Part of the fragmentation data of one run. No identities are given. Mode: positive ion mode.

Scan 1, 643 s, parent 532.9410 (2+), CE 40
81.0705 = 0.02,
85.1017 = 0.04,
90.9772 = 0.06,
95.0859 = 0.04,
112.0284 = 0.16,
131.0017 = 0.11,
149.0122 = 0.09,
198.9893 = 0.03,
213.5993 = 0.05,
221.1149 = 0.03,
223.0489 = 0.08,
245.1588 = 0.08,
323.2261 = 0.09,
329.2432 = 0.03,
341.2363 = 0.21,
342.2391 = 0.03,
353.7867 = 0.02,
359.2475 = 0.04,
378.2888 = 1.00,
378.7910 = 0.32,
379.2936 = 0.02,
415.2727 = 0.05,
459.2006 = 0.10,
465.2502 = 0.15

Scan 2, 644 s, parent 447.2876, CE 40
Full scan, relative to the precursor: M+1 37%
60.9582 = 0.01,
73.0472 = 0.01,
90.9767 = 0.01,
91.0576 = 0.01,
106.9502 = 0.01,
188.0443 = 0.08,
189.0522 = 0.01,
214.1702 = 0.02,
214.2055 = 0.02,
226.9527 = 0.01,
242.9269 = 0.01,
255.0995 = 0.01,
300.9757 = 0.01,
327.2189 = 0.01,
345.2284 = 0.04,
361.0257 = 0.01,
447.2852 = 1.00

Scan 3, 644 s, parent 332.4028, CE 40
215.9053 = 0.88,
215.9245 = 1.00,
215.9445 = 0.62,
300.9598 = 0.90

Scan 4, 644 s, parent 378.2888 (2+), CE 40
55.0550 = 0.02,
56.9655 = 0.04,
57.0707 = 0.12,
67.0547 = 0.02,
69.0706 = 0.02,
71.0862 = 0.09,
81.0703 = 0.03,
83.0860 = 0.02,
85.1018 = 0.05,
95.0860 = 0.04,
103.0231 = 0.01,
109.1014 = 0.02,
112.0284 = 0.16,
112.9911 = 0.01,
131.0017 = 0.14,
149.0123 = 0.13,
167.0230 = 0.01,
218.1006 = 0.02,
223.0490 = 0.08,
245.1586 = 0.10,
245.6599 = 0.03,
323.2258 = 0.10,
324.2285 = 0.02,
341.2363 = 0.24,
341.3028 = 0.02,
342.2403 = 0.04,
348.2748 = 0.04,
350.2904 = 0.11,
351.2953 = 0.02,
355.2522 = 0.02,
359.2457 = 0.04,
364.2517 = 0.02,
368.3010 = 0.10,
378.2885 = 1.00,
396.2961 = 0.08,
415.2745 = 0.03

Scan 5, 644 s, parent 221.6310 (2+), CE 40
58.0658 = 0.74,
59.0690 = 0.03,
67.0551 = 0.06,
74.0605 = 0.03,
81.0704 = 0.11,
83.0859 = 0.03,
90.9771 = 1.00,
95.0860 = 0.09,
96.0812 = 0.13,
109.1011 = 0.06,
123.1166 = 0.03,
136.1114 = 0.02,
138.0913 = 0.18,
139.0949 = 0.03,
146.0599 = 0.02,
148.0755 = 0.04,
160.0760 = 0.04,
162.1280 = 0.07,
218.0834 = 0.03

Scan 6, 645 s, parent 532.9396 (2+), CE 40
81.0704 = 0.03,
85.1018 = 0.04,
90.9770 = 0.07,
95.0861 = 0.04,
109.1016 = 0.03,
112.0284 = 0.17,
131.0015 = 0.12,
149.0121 = 0.10,
198.9890 = 0.04,
213.5219 = 0.06,
213.5484 = 0.04,
221.1157 = 0.03,
223.0487 = 0.09,
245.1584 = 0.08,
300.9517 = 0.02,
323.2254 = 0.08,
329.2424 = 0.04,
341.2362 = 0.21,
342.2401 = 0.03,
353.7837 = 0.03,
359.2473 = 0.04,
378.2888 = 1.00,
378.7911 = 0.33,
379.2913 = 0.02,
391.2132 = 0.02,
415.2723 = 0.04,
431.2062 = 0.02,
459.1998 = 0.14,
465.2496 = 0.22

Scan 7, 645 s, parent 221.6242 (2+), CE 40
58.0659 = 0.79,
59.0692 = 0.03,
62.4100 = 0.02,
67.0548 = 0.05,
69.0705 = 0.03,
74.0606 = 0.04,
81.0704 = 0.11,
90.9771 = 1.00,
91.9801 = 0.02,
95.0859 = 0.10,
96.0812 = 0.16,
109.1012 = 0.05,
122.1040 = 0.02,
123.1166 = 0.03,
136.1122 = 0.02,
138.0913 = 0.20,
148.0757 = 0.05,
160.0754 = 0.05,
162.1276 = 0.08,
203.1546 = 0.03,
214.4991 = 0.19,
214.5249 = 0.05,
300.9491 = 0.05,
300.9868 = 0.03

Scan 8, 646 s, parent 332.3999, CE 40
218.0945 = 1.00,
300.9538 = 0.25

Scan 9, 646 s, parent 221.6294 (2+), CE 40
58.0659 = 0.68,
62.4662 = 0.03,
67.0547 = 0.05,
74.0605 = 0.03,
81.0705 = 0.08,
90.9771 = 1.00,
95.0859 = 0.09,
96.0812 = 0.12,
96.0877 = 0.02,
109.1009 = 0.04,
119.0854 = 0.02,
123.1169 = 0.02,
138.0912 = 0.17,
146.0594 = 0.02,
148.0752 = 0.04,
160.0756 = 0.03,
162.1279 = 0.06,
203.1554 = 0.02,
300.9453 = 0.04,
300.9885 = 0.03

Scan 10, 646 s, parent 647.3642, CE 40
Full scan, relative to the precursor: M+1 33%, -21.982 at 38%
71.9260 = 0.03,
71.9312 = 0.02,
177.0540 = 0.01,
285.7673 = 0.01,
300.9603 = 0.03,
335.1674 = 0.01,
647.3627 = 1.00

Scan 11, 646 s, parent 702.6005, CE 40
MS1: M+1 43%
86.0969 = 0.16,
90.9771 = 0.85,
121.9881 = 0.10,
158.9647 = 0.49,
184.0730 = 0.77,
215.8733 = 0.22,
215.8938 = 0.45,
215.9140 = 0.40,
215.9352 = 0.16,
226.9511 = 0.78,
300.2926 = 0.16,
300.9425 = 0.36,
300.9895 = 0.22,
348.2580 = 0.13,
362.9263 = 0.49,
366.2695 = 0.71,
393.2979 = 1.00,
394.2621 = 0.88,
430.9133 = 0.13,
695.4059 = 0.11

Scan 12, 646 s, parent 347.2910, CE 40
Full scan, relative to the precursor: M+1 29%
56.9657 = 0.01,
64.9781 = 0.01,
80.9484 = 0.02,
90.9773 = 0.01,
96.9843 = 0.01,
109.9919 = 0.01,
110.0531 = 0.01,
123.0442 = 0.02,
170.0220 = 0.01,
185.0452 = 0.01,
198.0822 = 0.01,
210.9767 = 0.01,
278.8932 = 0.01,
300.9483 = 0.01,
300.9822 = 0.01,
347.2922 = 1.00

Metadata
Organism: Triticum aestivum
Mass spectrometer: Thermo Q Exactive HF-X Orbitrap
Material: grain
Extract: 80% methanol
Method: positive polarity, C18
Strain: Zhengmai 7698
Sample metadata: chromatography: Reversed phase; Thermo Hypersil GOLD C18 (100 x 2.1mm, 1.9um); cultivar: ZM7698
Dataset: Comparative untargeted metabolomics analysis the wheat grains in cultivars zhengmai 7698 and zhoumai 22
